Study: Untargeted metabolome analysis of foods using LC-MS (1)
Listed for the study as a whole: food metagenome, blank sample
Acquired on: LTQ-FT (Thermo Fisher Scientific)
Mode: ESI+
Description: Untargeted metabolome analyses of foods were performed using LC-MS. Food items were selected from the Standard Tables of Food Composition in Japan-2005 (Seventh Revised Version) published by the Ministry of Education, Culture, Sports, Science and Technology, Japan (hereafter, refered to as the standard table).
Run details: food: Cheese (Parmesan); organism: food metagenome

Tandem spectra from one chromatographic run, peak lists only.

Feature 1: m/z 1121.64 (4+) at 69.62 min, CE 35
(990.77, 651)
(1064.00, 628)
(1195.87, 1086)
(1248.15, 1304)
(1348.75, 587)
(1909.77, 2878)
(1928.92, 640)
(1945.42, 666)
(1946.06, 466)
(1972.35, 6298)
(1973.42, 1564)
(1974.37, 939)
(1976.96, 621)
(1980.57, 9999)
(1986.93, 8324)
(1989.49, 1808)
(1991.35, 1686)
(1992.02, 594)

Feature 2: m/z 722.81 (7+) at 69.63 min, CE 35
(691.49, 6293)
(696.66, 2153)
(711.49, 2583)
(741.91, 2295)
(778.17, 4733)
(780.64, 2207)
(797.99, 9999)
(803.87, 3396)
(806.42, 2010)
(809.85, 6489)
(812.26, 7524)
(812.90, 7065)
(867.49, 2025)
(922.82, 2369)
(942.39, 2600)
(1942.82, 4909)
(1957.48, 3735)
(1976.51, 2181)

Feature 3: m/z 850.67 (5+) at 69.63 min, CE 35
(781.43, 485)
(830.82, 384)
(919.26, 498)
(951.44, 510)
(969.95, 987)
(976.59, 1703)
(996.44, 900)
(997.68, 424)
(1001.13, 2690)
(1001.81, 2008)
(1035.02, 483)
(1144.47, 401)
(1740.62, 973)
(1916.05, 2408)
(1924.41, 9999)
(1966.16, 970)
(1971.82, 809)
(1995.95, 744)

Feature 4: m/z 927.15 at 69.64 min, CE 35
(810.50, 3347)
(818.58, 4282)
(842.87, 3217)
(869.33, 2961)
(871.22, 3337)
(874.33, 2724)
(880.10, 9999)
(880.76, 5458)
(886.12, 3176)
(888.26, 2304)
(890.53, 3283)
(899.40, 3381)
(901.50, 2961)
(903.91, 6840)
(906.54, 2593)
(908.51, 4550)
(911.59, 2617)
(915.61, 3559)

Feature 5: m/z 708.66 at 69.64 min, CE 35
(609.83, 1446)
(613.75, 1765)
(617.96, 1593)
(630.15, 2059)
(633.39, 1420)
(634.10, 1908)
(668.51, 3042)
(671.91, 2116)
(674.62, 1861)
(676.93, 9008)
(681.22, 2627)
(686.70, 3676)
(689.82, 2419)
(692.23, 9999)
(693.97, 1405)
(697.65, 7699)
(698.53, 2876)
(699.62, 1377)

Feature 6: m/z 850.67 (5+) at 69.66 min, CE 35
(830.58, 2912)
(838.48, 3149)
(952.12, 2595)
(971.98, 3176)
(976.24, 9999)
(976.94, 3366)
(997.14, 2302)
(1001.14, 8964)
(1001.75, 9848)
(1002.51, 2458)
(1805.97, 2778)
(1900.39, 2502)
(1910.30, 4675)
(1935.24, 3266)
(1963.43, 3691)
(1984.26, 2527)
(1989.30, 3159)
(1994.52, 2402)

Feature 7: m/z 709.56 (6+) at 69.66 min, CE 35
(677.22, 8041)
(692.46, 5454)
(735.83, 6088)
(761.70, 7216)
(769.65, 6186)
(781.41, 9955)
(784.87, 5288)
(789.67, 5571)
(795.30, 8373)
(798.40, 9999)
(801.29, 7909)
(951.68, 6806)
(976.46, 6137)
(1001.52, 6542)
(1944.29, 6078)
(1947.85, 6425)
(1987.83, 6064)
(1994.65, 9936)

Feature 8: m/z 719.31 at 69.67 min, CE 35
(508.97, 3040)
(616.36, 4082)
(622.29, 2646)
(657.75, 2696)
(658.90, 2125)
(683.53, 2933)
(692.95, 3783)
(696.39, 6756)
(705.64, 2142)
(707.25, 9999)
(708.15, 4060)
(710.04, 5381)

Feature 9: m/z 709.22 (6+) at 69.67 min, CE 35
(682.14, 2597)
(691.52, 2673)
(692.56, 3510)
(747.22, 3767)
(761.64, 8027)
(764.35, 4489)
(775.98, 3403)
(781.49, 8935)
(795.54, 9999)
(796.32, 2590)
(798.69, 4394)
(801.07, 2973)
(827.96, 2851)
(951.75, 3518)
(976.55, 9203)
(1874.82, 2854)
(1967.17, 5175)
(1987.03, 2788)

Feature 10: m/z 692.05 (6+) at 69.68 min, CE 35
(673.62, 2568)
(733.32, 3571)
(755.86, 2488)
(778.22, 6098)
(781.70, 9999)
(808.01, 3017)
(827.39, 1295)
(935.20, 1721)
(1858.04, 2159)
(1913.30, 1775)
(1925.54, 5034)
(1943.51, 1420)
(1951.78, 1348)
(1958.35, 1839)
(1959.35, 1295)
(1962.74, 1603)
(1966.38, 2893)
(1975.30, 2636)

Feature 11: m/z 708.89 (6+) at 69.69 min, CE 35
(692.58, 3154)
(697.02, 1937)
(761.48, 2351)
(764.32, 3618)
(781.39, 3508)
(789.92, 1442)
(795.20, 5654)
(795.83, 6415)
(798.29, 2817)
(801.89, 3005)
(827.94, 1907)
(951.92, 2993)
(976.62, 3840)
(1906.66, 4155)
(1923.87, 9999)
(1960.14, 2927)
(1968.73, 3095)
(1995.45, 1968)

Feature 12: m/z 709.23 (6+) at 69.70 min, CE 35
(699.99, 4394)
(761.77, 8383)
(764.37, 5981)
(781.21, 7768)
(787.25, 4426)
(795.36, 5898)
(796.01, 6064)
(801.27, 6699)
(802.20, 6376)
(828.49, 4055)
(976.36, 9164)
(1001.54, 7206)
(1921.27, 5424)
(1943.86, 9999)
(1952.22, 4831)
(1970.31, 5317)
(1982.31, 5009)
(1996.76, 6327)

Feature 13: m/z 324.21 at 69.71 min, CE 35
(211.99, 341)
(268.13, 9999)

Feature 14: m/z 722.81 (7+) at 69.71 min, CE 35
(688.87, 2280)
(691.39, 2081)
(694.02, 1979)
(696.66, 3171)
(709.70, 2785)
(711.33, 3027)
(780.96, 4389)
(798.11, 8905)
(802.14, 3654)
(803.38, 5571)
(804.09, 2273)
(809.55, 3449)
(812.57, 9999)
(942.92, 3708)
(1925.83, 2475)
(1952.31, 3413)
(1993.93, 2079)
(1998.30, 5131)

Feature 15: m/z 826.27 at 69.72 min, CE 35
(444.75, 707)
(522.82, 545)
(532.41, 587)
(716.20, 575)
(736.59, 1549)
(755.73, 3230)
(759.20, 1128)
(763.08, 901)
(779.11, 566)
(780.44, 985)
(781.41, 1656)
(783.89, 917)
(790.99, 654)
(795.57, 4626)
(801.59, 1070)
(806.34, 1247)
(812.86, 3474)
(816.08, 9999)

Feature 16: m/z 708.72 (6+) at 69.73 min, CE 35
(683.80, 3032)
(692.24, 4116)
(694.88, 3144)
(761.66, 5947)
(764.26, 4548)
(781.41, 7651)
(786.82, 3215)
(792.85, 2964)
(795.63, 9999)
(798.16, 4592)
(801.36, 7314)
(802.00, 3352)
(951.69, 4013)
(976.62, 6664)
(1001.35, 5205)
(1934.92, 2961)
(1959.31, 7143)
(1967.66, 2978)

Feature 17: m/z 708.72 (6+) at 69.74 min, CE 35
(692.39, 4899)
(761.84, 2737)
(764.29, 2541)
(776.16, 5331)
(781.16, 3733)
(781.88, 3864)
(795.12, 3359)
(795.90, 8520)
(798.36, 5507)
(801.43, 4899)
(802.16, 5732)
(951.90, 4040)
(976.53, 6884)
(1001.36, 4416)
(1936.58, 2822)
(1959.02, 9999)
(1962.65, 4736)
(1991.02, 6118)

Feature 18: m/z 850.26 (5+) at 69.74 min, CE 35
(775.92, 1570)
(802.08, 1089)
(808.92, 1222)
(823.43, 997)
(826.94, 1116)
(830.74, 2512)
(882.74, 1162)
(919.57, 2049)
(952.05, 2878)
(969.85, 1376)
(971.66, 1173)
(976.60, 4775)
(977.23, 2766)
(997.00, 2032)
(997.96, 1598)
(1001.49, 9999)
(1032.17, 1014)
(1985.78, 1593)

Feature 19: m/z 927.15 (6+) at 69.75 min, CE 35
(818.70, 1725)
(880.10, 3274)
(882.55, 1544)
(884.75, 1626)
(908.63, 2522)
(964.18, 2167)
(981.10, 1673)
(1027.25, 1592)
(1051.07, 1614)
(1118.99, 3506)
(1935.31, 2773)
(1961.75, 5766)
(1970.45, 3515)
(1976.44, 9999)
(1980.15, 2074)
(1982.60, 1653)
(1985.93, 1776)
(1986.54, 3442)

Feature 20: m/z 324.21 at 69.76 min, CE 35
(268.16, 9999)

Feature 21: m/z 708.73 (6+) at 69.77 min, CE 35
(674.80, 2622)
(676.93, 2563)
(692.52, 6000)
(761.59, 5947)
(776.08, 2824)
(781.29, 9999)
(782.00, 3315)
(786.72, 4130)
(795.09, 4929)
(795.80, 7856)
(798.14, 4885)
(798.80, 2463)
(801.19, 2333)
(801.98, 7031)
(827.10, 2375)
(976.48, 5458)
(977.26, 3715)
(1001.33, 4282)

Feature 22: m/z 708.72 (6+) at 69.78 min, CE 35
(684.77, 4653)
(761.63, 3513)
(781.38, 4331)
(793.13, 6181)
(795.09, 4655)
(1001.46, 3999)
(1913.11, 6093)
(1916.76, 4101)
(1948.66, 9999)
(1953.82, 3891)
(1969.55, 4702)
(1975.97, 4040)
(1977.43, 4130)
(1983.78, 3772)
(1985.01, 8354)
(1992.86, 7450)
(1994.10, 5634)
(1997.44, 6747)

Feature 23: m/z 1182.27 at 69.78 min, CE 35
(625.74, 1095)
(635.44, 2614)
(668.77, 2014)
(713.85, 1974)
(752.22, 1560)
(807.69, 2485)
(882.72, 2247)
(898.67, 1677)
(1098.04, 2693)
(1107.90, 2915)
(1108.70, 4333)
(1116.59, 2355)
(1131.45, 4111)
(1143.81, 5825)
(1152.92, 6122)
(1155.37, 9999)
(1158.27, 1388)
(1166.51, 2268)

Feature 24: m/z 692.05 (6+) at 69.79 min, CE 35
(648.56, 1889)
(667.13, 1594)
(733.18, 1844)
(755.98, 3916)
(757.11, 2678)
(761.99, 1284)
(778.25, 4482)
(781.88, 9999)
(808.78, 1765)
(1864.42, 4033)
(1917.03, 2281)
(1946.01, 9740)
(1968.10, 5537)
(1975.07, 1904)
(1979.30, 2776)
(1990.99, 2837)
(1992.05, 3718)
(1999.68, 1896)

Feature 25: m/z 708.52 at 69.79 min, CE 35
(516.03, 918)
(524.49, 579)
(575.20, 468)
(605.06, 1009)
(646.68, 1127)
(670.02, 813)
(673.74, 1427)
(674.82, 3220)
(677.13, 483)
(682.13, 9999)
(683.05, 2800)
(688.18, 943)
(691.79, 2071)
(692.51, 2710)
(693.34, 1911)
(694.72, 575)
(697.57, 1012)
(698.74, 2357)

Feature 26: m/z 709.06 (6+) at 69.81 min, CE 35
(688.75, 2408)
(692.34, 3974)
(747.30, 2431)
(761.64, 2986)
(781.46, 4213)
(787.10, 2375)
(795.82, 3469)
(798.47, 2536)
(801.57, 3005)
(951.79, 2600)
(1921.49, 9272)
(1935.71, 4160)
(1937.44, 2401)
(1939.53, 3847)
(1968.80, 9076)
(1971.17, 9999)
(1983.53, 9765)
(1989.61, 2414)

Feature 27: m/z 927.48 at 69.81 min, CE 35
(548.45, 1432)
(636.21, 1791)
(649.36, 796)
(675.63, 1470)
(717.57, 1289)
(735.60, 1077)
(736.31, 868)
(765.67, 1880)
(779.65, 1736)
(805.13, 1799)
(818.50, 4802)
(819.23, 1001)
(850.63, 2629)
(865.53, 1313)
(871.65, 1457)
(880.58, 9999)
(883.15, 3078)
(908.50, 3742)

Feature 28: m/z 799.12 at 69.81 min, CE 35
(588.07, 3404)
(720.05, 3332)
(745.40, 2938)
(749.99, 4396)
(763.44, 3666)
(776.04, 2955)
(780.90, 9999)
(789.63, 3546)
(790.63, 3773)

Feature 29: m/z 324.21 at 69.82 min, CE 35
(212.08, 368)
(268.12, 9999)
(280.40, 388)

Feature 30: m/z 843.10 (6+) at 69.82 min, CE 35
(826.80, 3708)
(829.82, 5434)
(832.52, 3293)
(833.20, 5825)
(867.69, 2871)
(923.02, 4638)
(933.51, 2719)
(938.68, 2741)
(942.83, 6567)
(949.72, 2846)
(962.02, 3547)
(962.69, 4936)
(974.79, 5463)
(1887.01, 6025)
(1928.48, 2744)
(1964.55, 9999)
(1978.50, 2785)
(1992.38, 4887)

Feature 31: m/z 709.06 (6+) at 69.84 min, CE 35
(682.19, 3210)
(684.19, 2751)
(697.10, 2688)
(761.75, 2342)
(764.28, 2320)
(781.42, 4099)
(787.18, 2440)
(794.77, 2367)
(795.88, 9999)
(798.23, 3010)
(801.73, 3615)
(827.91, 3828)
(865.03, 2084)
(976.53, 9345)
(1001.30, 3047)
(1949.72, 5039)
(1967.37, 2444)
(1982.20, 2324)

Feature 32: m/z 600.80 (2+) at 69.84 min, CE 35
(296.05, 1918)
(394.92, 1736)
(466.19, 5366)
(491.15, 905)
(518.22, 4646)
(570.43, 854)
(581.46, 1373)
(582.70, 976)
(605.13, 1002)
(634.33, 1171)
(645.18, 1026)
(657.64, 940)
(710.32, 901)
(735.45, 5869)
(740.48, 1481)
(788.40, 1503)
(806.55, 5873)
(1035.37, 9999)

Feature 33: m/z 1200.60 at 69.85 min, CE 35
(421.65, 3100)
(642.25, 3764)
(700.80, 1540)
(709.42, 5493)
(735.40, 1994)
(736.39, 8529)
(806.62, 2055)
(846.51, 8476)
(864.58, 5854)
(905.27, 1855)
(923.24, 1698)
(957.12, 9999)
(984.82, 2375)
(1009.75, 2951)
(1035.68, 4267)
(1055.22, 9481)
(1069.04, 1931)
(1154.99, 7968)

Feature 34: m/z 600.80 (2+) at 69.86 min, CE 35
(296.00, 1833)
(395.08, 3574)
(466.14, 5839)
(471.11, 933)
(518.18, 4846)
(570.33, 1157)
(637.14, 1409)
(668.78, 830)
(717.61, 1243)
(735.39, 4030)
(736.37, 1744)
(806.44, 5346)
(807.45, 1680)
(905.51, 1763)
(936.10, 1212)
(937.11, 1280)
(1035.40, 9999)
(1036.44, 3562)

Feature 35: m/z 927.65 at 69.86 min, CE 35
(790.25, 2868)
(791.40, 869)
(800.12, 745)
(818.85, 1878)
(839.91, 1116)
(853.18, 743)
(857.79, 1048)
(874.25, 798)
(880.46, 9999)
(883.19, 1043)
(889.27, 649)
(899.18, 592)
(901.18, 1632)
(903.11, 1202)
(908.64, 2309)
(909.38, 683)
(912.92, 1258)
(916.54, 742)

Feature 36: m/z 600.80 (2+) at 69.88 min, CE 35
(296.12, 784)
(395.11, 3264)
(466.25, 5214)
(471.44, 846)
(518.28, 2763)
(555.06, 1213)
(582.25, 1444)
(634.18, 976)
(641.58, 811)
(644.92, 1222)
(700.16, 1460)
(710.40, 1021)
(717.56, 1970)
(735.51, 4816)
(736.56, 887)
(806.55, 8554)
(936.30, 994)
(1035.37, 9999)

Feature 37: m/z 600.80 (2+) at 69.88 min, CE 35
(295.99, 2986)
(297.06, 918)
(395.25, 4555)
(466.22, 7524)
(469.53, 731)
(518.34, 5644)
(570.41, 1137)
(583.28, 1291)
(664.55, 2317)
(698.50, 1216)
(735.47, 5703)
(736.38, 2267)
(806.42, 9999)
(807.34, 1793)
(905.38, 3725)
(937.74, 1183)
(1035.33, 9276)
(1036.51, 5112)

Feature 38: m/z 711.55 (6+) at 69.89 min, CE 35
(679.58, 1152)
(690.61, 1318)
(695.07, 1842)
(698.26, 1033)
(701.32, 3476)
(784.35, 2522)
(798.53, 2325)
(956.52, 1848)
(973.25, 1476)
(980.69, 2031)
(1952.72, 1559)
(1975.11, 1055)
(1978.80, 3139)
(1980.93, 9999)
(1981.68, 1716)
(1985.52, 1854)
(1994.70, 2981)
(1996.43, 1321)

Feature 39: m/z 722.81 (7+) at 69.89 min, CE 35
(688.99, 1237)
(691.40, 1631)
(708.92, 1839)
(709.91, 1579)
(780.99, 2522)
(797.95, 2196)
(802.18, 1697)
(803.71, 2534)
(806.29, 1595)
(806.98, 1203)
(809.56, 1993)
(812.34, 5380)
(1918.64, 3054)
(1967.40, 6161)
(1985.62, 2112)
(1986.23, 1294)
(1993.16, 1506)
(1993.88, 9999)

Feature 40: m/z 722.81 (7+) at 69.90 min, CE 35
(708.79, 1910)
(711.23, 2098)
(797.78, 1681)
(802.27, 1891)
(803.51, 3061)
(809.69, 2279)
(812.56, 7118)
(962.70, 1501)
(1852.89, 9999)
(1915.28, 6176)
(1929.43, 1463)
(1930.14, 8193)
(1944.39, 1570)
(1949.61, 2512)
(1955.60, 1483)
(1968.29, 1677)
(1971.54, 5234)
(1975.94, 2065)

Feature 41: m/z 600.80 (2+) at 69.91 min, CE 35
(296.07, 1787)
(395.17, 2235)
(453.26, 792)
(466.10, 6415)
(518.20, 3322)
(570.35, 760)
(580.91, 1894)
(639.76, 825)
(709.81, 581)
(710.44, 621)
(717.39, 589)
(735.41, 4814)
(740.38, 579)
(762.55, 754)
(806.52, 4287)
(905.31, 1110)
(936.20, 1121)
(1035.38, 9999)

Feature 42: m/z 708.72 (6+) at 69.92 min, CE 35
(692.18, 2214)
(747.49, 2761)
(761.52, 4646)
(781.45, 7577)
(789.68, 2641)
(795.55, 9999)
(797.90, 3425)
(801.53, 4502)
(802.31, 3076)
(821.56, 2766)
(827.71, 2832)
(976.63, 9223)
(1001.21, 3471)
(1888.58, 4345)
(1938.82, 4431)
(1963.94, 3711)
(1985.15, 3503)
(1998.86, 6689)

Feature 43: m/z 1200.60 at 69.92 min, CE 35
(477.24, 3874)
(641.35, 1297)
(692.65, 2612)
(705.46, 4987)
(709.50, 2012)
(714.42, 3786)
(717.24, 1627)
(735.25, 9999)
(811.84, 4572)
(937.33, 1334)
(960.16, 1726)
(995.65, 3928)
(1034.60, 4792)
(1085.45, 5331)
(1122.93, 4023)
(1159.84, 7616)
(1182.95, 7543)
(1183.89, 9257)

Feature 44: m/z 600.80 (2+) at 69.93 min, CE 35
(295.99, 1755)
(394.88, 3217)
(465.45, 1584)
(466.26, 3049)
(467.31, 1197)
(518.29, 6313)
(570.32, 686)
(675.69, 926)
(709.90, 1027)
(735.35, 4902)
(736.47, 1184)
(740.66, 1603)
(806.39, 4372)
(807.46, 1529)
(905.52, 1200)
(936.30, 1428)
(1035.33, 9999)
(1036.36, 3579)

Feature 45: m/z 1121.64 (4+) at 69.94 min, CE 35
(1015.64, 3813)
(1092.31, 3576)
(1195.92, 3112)
(1247.93, 4597)
(1299.68, 1719)
(1348.36, 3518)
(1801.78, 1910)
(1872.60, 8910)
(1882.96, 1825)
(1912.85, 4062)
(1920.00, 2152)
(1926.69, 6865)
(1936.26, 3213)
(1954.60, 1716)
(1959.90, 9999)
(1961.36, 3706)
(1981.02, 3559)
(1993.95, 2575)

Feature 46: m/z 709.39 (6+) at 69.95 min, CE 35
(761.40, 4697)
(764.47, 4419)
(776.00, 3359)
(781.25, 6830)
(784.90, 4917)
(795.55, 9999)
(798.47, 6489)
(801.92, 9721)
(976.64, 5024)
(1001.46, 4580)
(1964.83, 5288)
(1971.10, 3515)
(1976.24, 3867)
(1986.91, 7177)
(1988.45, 3928)
(1991.22, 4970)
(1994.80, 4729)
(1996.42, 3249)

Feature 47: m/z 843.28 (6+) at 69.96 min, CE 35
(826.52, 1875)
(827.28, 1975)
(935.62, 2605)
(962.66, 5493)
(1896.72, 2795)
(1942.87, 9862)
(1958.88, 2134)
(1959.63, 2114)
(1960.27, 2666)
(1962.16, 6674)
(1964.53, 5361)
(1965.28, 8276)
(1969.92, 9999)
(1980.17, 2780)
(1981.65, 3086)
(1990.82, 3213)
(1992.42, 3610)
(1998.02, 5615)

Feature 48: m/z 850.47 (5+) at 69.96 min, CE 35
(828.33, 2634)
(830.94, 2403)
(882.45, 2483)
(941.79, 2097)
(951.75, 3549)
(976.60, 9999)
(977.38, 2724)
(997.06, 2269)
(1001.23, 6752)
(1002.03, 6298)
(1856.74, 4055)
(1948.72, 2529)
(1962.67, 2851)
(1976.91, 2152)
(1978.36, 2136)
(1979.74, 2477)
(1994.28, 2580)
(1999.34, 3767)

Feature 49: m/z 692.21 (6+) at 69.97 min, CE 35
(757.42, 1783)
(778.28, 3820)
(781.43, 2202)
(1821.68, 4287)
(1877.64, 4890)
(1921.33, 2041)
(1932.01, 9066)
(1940.52, 2254)
(1957.29, 1867)
(1957.96, 9999)
(1968.97, 2302)
(1970.94, 2810)
(1974.01, 2776)
(1979.48, 2671)
(1986.85, 1915)
(1990.19, 5878)
(1992.99, 2160)
(1994.63, 3054)

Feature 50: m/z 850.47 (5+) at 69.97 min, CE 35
(951.80, 863)
(976.73, 1357)
(1001.08, 900)
(1001.70, 2727)
(1915.23, 1822)
(1917.11, 761)
(1922.57, 716)
(1956.20, 1520)
(1957.59, 1350)
(1961.34, 3964)
(1975.50, 9999)
(1982.02, 799)
(1989.28, 2113)
(1990.69, 620)
(1995.50, 809)
(1996.69, 2060)
(1999.06, 8910)
(1999.72, 2248)

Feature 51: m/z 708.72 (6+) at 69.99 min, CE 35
(682.53, 1824)
(747.57, 1704)
(781.58, 5834)
(795.61, 2866)
(798.55, 3664)
(801.58, 2663)
(976.85, 2676)
(1001.28, 1814)
(1922.91, 3969)
(1923.78, 1752)
(1943.26, 1540)
(1947.91, 2411)
(1957.57, 1642)
(1960.69, 4284)
(1962.47, 4350)
(1992.38, 9999)
(1994.03, 3525)
(1996.16, 3122)

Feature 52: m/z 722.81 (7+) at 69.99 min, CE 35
(709.26, 2483)
(781.08, 4834)
(797.85, 3784)
(803.98, 2402)
(809.74, 3083)
(812.78, 7392)
(1887.41, 6855)
(1907.41, 2291)
(1927.69, 6523)
(1931.12, 2693)
(1931.89, 3144)
(1938.69, 3423)
(1951.88, 3686)
(1970.51, 5659)
(1974.17, 5663)
(1984.05, 6547)
(1989.75, 9999)
(1995.61, 2905)

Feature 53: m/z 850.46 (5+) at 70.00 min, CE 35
(976.61, 1997)
(1001.35, 1505)
(1002.23, 1465)
(1872.03, 1566)
(1888.71, 1308)
(1905.10, 3625)
(1909.23, 1434)
(1912.85, 2181)
(1924.08, 2795)
(1933.73, 2788)
(1956.54, 1435)
(1957.88, 1160)
(1959.92, 1653)
(1970.56, 3474)
(1985.24, 9999)
(1987.55, 2044)
(1990.13, 1828)
(1992.61, 1343)

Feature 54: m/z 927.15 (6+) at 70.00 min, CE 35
(880.48, 1980)
(1914.41, 984)
(1924.10, 2373)
(1926.63, 6879)
(1927.46, 1678)
(1944.22, 1442)
(1946.04, 4370)
(1952.74, 5790)
(1956.40, 1581)
(1967.39, 1891)
(1971.58, 9999)
(1979.17, 1080)
(1981.16, 5790)
(1983.23, 2411)
(1985.15, 1584)
(1991.35, 871)
(1992.93, 2221)
(1999.51, 4394)

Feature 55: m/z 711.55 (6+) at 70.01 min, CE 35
(695.12, 1211)
(784.18, 1001)
(955.66, 850)
(1808.39, 1684)
(1883.27, 962)
(1900.15, 867)
(1908.67, 940)
(1939.04, 1301)
(1958.99, 3044)
(1966.62, 1223)
(1972.53, 1291)
(1978.51, 2956)
(1979.20, 1369)
(1985.49, 2180)
(1986.97, 1283)
(1992.19, 981)
(1997.29, 3249)
(1999.41, 9999)

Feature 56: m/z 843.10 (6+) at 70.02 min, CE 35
(812.74, 3366)
(832.76, 2257)
(922.79, 2597)
(942.67, 4726)
(962.46, 4943)
(1835.77, 8534)
(1858.87, 3332)
(1907.56, 2358)
(1937.91, 2907)
(1951.65, 4636)
(1963.61, 4177)
(1964.40, 2326)
(1965.66, 5185)
(1971.31, 3488)
(1980.89, 2837)
(1992.73, 9999)
(1995.34, 2472)
(1998.67, 4184)

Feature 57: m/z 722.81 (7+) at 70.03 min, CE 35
(711.09, 1953)
(797.91, 1896)
(812.48, 4594)
(1898.46, 2412)
(1938.18, 1992)
(1941.22, 3154)
(1950.57, 6083)
(1956.80, 3261)
(1965.48, 1870)
(1967.24, 4035)
(1970.69, 3105)
(1972.24, 4892)
(1984.36, 5722)
(1986.29, 2274)
(1989.78, 4582)
(1990.97, 6225)
(1995.12, 9999)
(1999.40, 6254)

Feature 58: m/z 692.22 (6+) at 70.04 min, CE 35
(651.52, 2275)
(665.82, 1532)
(755.84, 1905)
(756.79, 1792)
(774.74, 1739)
(778.17, 5375)
(781.59, 5829)
(807.89, 2291)
(1856.67, 2522)
(1879.89, 1440)
(1914.53, 4423)
(1950.91, 3139)
(1964.56, 3054)
(1965.40, 5341)
(1978.18, 2558)
(1986.76, 4299)
(1995.39, 5781)
(1998.53, 9999)

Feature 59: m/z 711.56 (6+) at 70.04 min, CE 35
(701.28, 446)
(804.45, 440)
(1865.53, 569)
(1929.97, 756)
(1935.61, 1427)
(1940.97, 911)
(1942.37, 662)
(1947.24, 581)
(1950.78, 950)
(1960.23, 659)
(1972.03, 1379)
(1977.20, 1870)
(1979.30, 1269)
(1988.06, 9999)
(1990.45, 608)
(1993.91, 1678)
(1997.42, 1722)
(1999.28, 2134)

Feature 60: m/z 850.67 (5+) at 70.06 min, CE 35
(976.66, 1908)
(1001.40, 2240)
(1823.88, 804)
(1911.47, 3850)
(1912.81, 1739)
(1921.06, 1815)
(1938.92, 875)
(1942.45, 903)
(1958.15, 2605)
(1961.73, 1537)
(1971.25, 2829)
(1978.13, 5073)
(1981.58, 2849)
(1985.77, 956)
(1988.16, 796)
(1991.78, 4001)
(1992.55, 5004)
(1996.24, 9999)

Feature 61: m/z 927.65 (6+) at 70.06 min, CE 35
(880.68, 2159)
(909.46, 1379)
(1882.33, 1493)
(1939.18, 1753)
(1948.70, 4716)
(1951.14, 1334)
(1959.80, 2203)
(1962.12, 1582)
(1977.51, 4692)
(1982.81, 9999)
(1988.09, 1654)
(1989.00, 2502)
(1991.63, 4338)
(1994.03, 5170)
(1995.05, 9892)
(1996.16, 1498)
(1996.90, 5019)
(1997.82, 1501)

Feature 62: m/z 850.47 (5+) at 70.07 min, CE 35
(784.50, 2009)
(952.17, 2190)
(976.73, 1825)
(1002.11, 1809)
(1847.26, 9999)
(1897.86, 1817)
(1900.72, 1670)
(1930.33, 4331)
(1931.52, 1687)
(1947.92, 2500)
(1952.15, 2219)
(1968.81, 2259)
(1981.25, 4096)
(1983.67, 3283)
(1988.65, 3894)
(1990.25, 2293)
(1996.49, 2734)
(1999.96, 4401)

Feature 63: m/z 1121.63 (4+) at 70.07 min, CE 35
(1248.06, 3974)
(1348.47, 1904)
(1819.21, 2221)
(1839.81, 2008)
(1897.32, 8686)
(1899.39, 2910)
(1904.75, 2040)
(1922.16, 3042)
(1940.61, 9999)
(1970.29, 3017)
(1982.72, 2793)
(1983.86, 7240)
(1984.93, 2181)
(1986.98, 3027)
(1992.20, 9467)
(1993.36, 1993)
(1997.55, 3108)
(1999.46, 2015)

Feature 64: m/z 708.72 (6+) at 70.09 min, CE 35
(761.81, 2015)
(764.15, 2127)
(795.70, 4934)
(798.49, 2152)
(801.79, 2627)
(976.76, 2245)
(1943.19, 4008)
(1953.47, 3310)
(1960.30, 2632)
(1969.67, 1926)
(1971.30, 7758)
(1975.30, 9999)
(1978.61, 1745)
(1982.72, 1611)
(1987.01, 4047)
(1991.54, 3757)
(1994.39, 1932)
(1995.31, 1586)

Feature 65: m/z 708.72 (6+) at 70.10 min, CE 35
(772.49, 3313)
(776.01, 3440)
(781.11, 4423)
(795.55, 4978)
(798.31, 5771)
(801.84, 7021)
(1001.51, 3154)
(1885.39, 5165)
(1941.11, 3051)
(1945.87, 3298)
(1953.21, 2954)
(1969.10, 9999)
(1971.45, 2976)
(1973.41, 3364)
(1977.59, 5361)
(1979.38, 3806)
(1983.23, 3513)
(1992.30, 2885)

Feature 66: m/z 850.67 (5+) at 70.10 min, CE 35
(882.68, 1985)
(976.65, 4704)
(1001.41, 6459)
(1926.62, 6689)
(1939.22, 4472)
(1944.61, 2231)
(1945.70, 4140)
(1950.01, 4018)
(1951.15, 3891)
(1952.50, 3745)
(1960.76, 9999)
(1970.84, 1886)
(1975.44, 3899)
(1976.40, 2164)
(1979.26, 7529)
(1981.31, 3816)
(1986.39, 2612)
(1994.23, 2021)

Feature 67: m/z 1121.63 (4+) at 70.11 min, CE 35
(1193.87, 1756)
(1512.00, 1897)
(1872.50, 3056)
(1915.44, 1861)
(1922.85, 1562)
(1930.62, 2510)
(1933.11, 2998)
(1954.49, 6274)
(1959.85, 7402)
(1962.70, 4489)
(1965.06, 5497)
(1974.16, 6308)
(1977.98, 1438)
(1981.93, 3413)
(1984.19, 9560)
(1986.56, 3623)
(1993.22, 9999)
(1995.33, 5283)

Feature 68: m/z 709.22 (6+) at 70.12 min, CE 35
(687.01, 1189)
(692.28, 2683)
(761.77, 1576)
(764.36, 1922)
(776.04, 1455)
(780.95, 1950)
(781.96, 1615)
(795.75, 4851)
(801.83, 1209)
(976.64, 2070)
(1941.79, 2595)
(1942.73, 3169)
(1956.99, 2849)
(1961.26, 2810)
(1967.71, 1249)
(1968.80, 3525)
(1982.91, 1301)
(1994.67, 9999)

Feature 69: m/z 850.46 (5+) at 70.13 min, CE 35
(801.40, 1775)
(940.93, 2173)
(947.93, 1903)
(951.97, 2234)
(976.53, 6279)
(1001.29, 7602)
(1002.16, 4658)
(1875.29, 5039)
(1891.62, 2021)
(1933.68, 2446)
(1945.34, 3215)
(1947.03, 1996)
(1953.20, 9999)
(1963.18, 2983)
(1982.83, 8119)
(1991.78, 4074)
(1994.04, 2423)
(1994.92, 6078)

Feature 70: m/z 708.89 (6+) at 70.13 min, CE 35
(781.24, 1445)
(795.86, 1800)
(801.26, 732)
(976.58, 1210)
(1865.18, 778)
(1940.89, 1462)
(1948.11, 9999)
(1955.36, 861)
(1961.29, 1026)
(1962.35, 862)
(1967.20, 1597)
(1969.68, 2024)
(1978.88, 2197)
(1991.88, 1412)
(1993.35, 5615)
(1994.89, 1180)
(1995.72, 2746)
(1997.12, 698)

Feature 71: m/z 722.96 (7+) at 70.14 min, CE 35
(1888.13, 1300)
(1905.44, 5034)
(1928.79, 3423)
(1930.39, 2001)
(1937.94, 7187)
(1941.95, 1141)
(1946.97, 1122)
(1954.34, 1465)
(1965.44, 1927)
(1968.84, 1482)
(1977.98, 2422)
(1984.36, 1158)
(1988.93, 3921)
(1990.76, 7948)
(1993.04, 9999)
(1996.24, 1082)
(1997.83, 2086)
(1998.82, 1687)

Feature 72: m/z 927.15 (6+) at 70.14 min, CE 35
(880.33, 1442)
(981.37, 931)
(1205.66, 828)
(1887.61, 1000)
(1922.25, 770)
(1933.65, 1741)
(1936.53, 1647)
(1978.78, 1327)
(1979.68, 1468)
(1980.34, 858)
(1981.26, 820)
(1987.52, 1097)
(1988.76, 1172)
(1989.43, 2074)
(1993.01, 3166)
(1994.52, 1202)
(1997.69, 2658)
(1998.32, 9999)

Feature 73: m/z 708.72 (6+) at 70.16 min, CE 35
(795.78, 7031)
(976.96, 4621)
(1856.51, 9999)
(1947.68, 4035)
(1950.37, 6596)
(1958.11, 3737)
(1960.62, 5068)
(1965.48, 6147)
(1966.69, 9164)
(1968.11, 9462)
(1978.41, 3576)
(1984.37, 3972)
(1986.19, 4008)
(1987.35, 3564)
(1988.04, 8134)
(1992.20, 6806)
(1992.86, 3249)
(1996.35, 3291)

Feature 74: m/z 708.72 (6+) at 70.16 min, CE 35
(692.42, 2876)
(750.20, 1765)
(781.42, 9999)
(786.95, 2207)
(795.56, 9447)
(798.09, 3015)
(801.48, 2171)
(802.14, 2038)
(951.75, 3440)
(976.58, 4765)
(1001.43, 2274)
(1836.41, 1980)
(1876.66, 2091)
(1931.38, 1733)
(1957.34, 7240)
(1969.97, 5756)
(1981.73, 4401)
(1994.03, 2514)
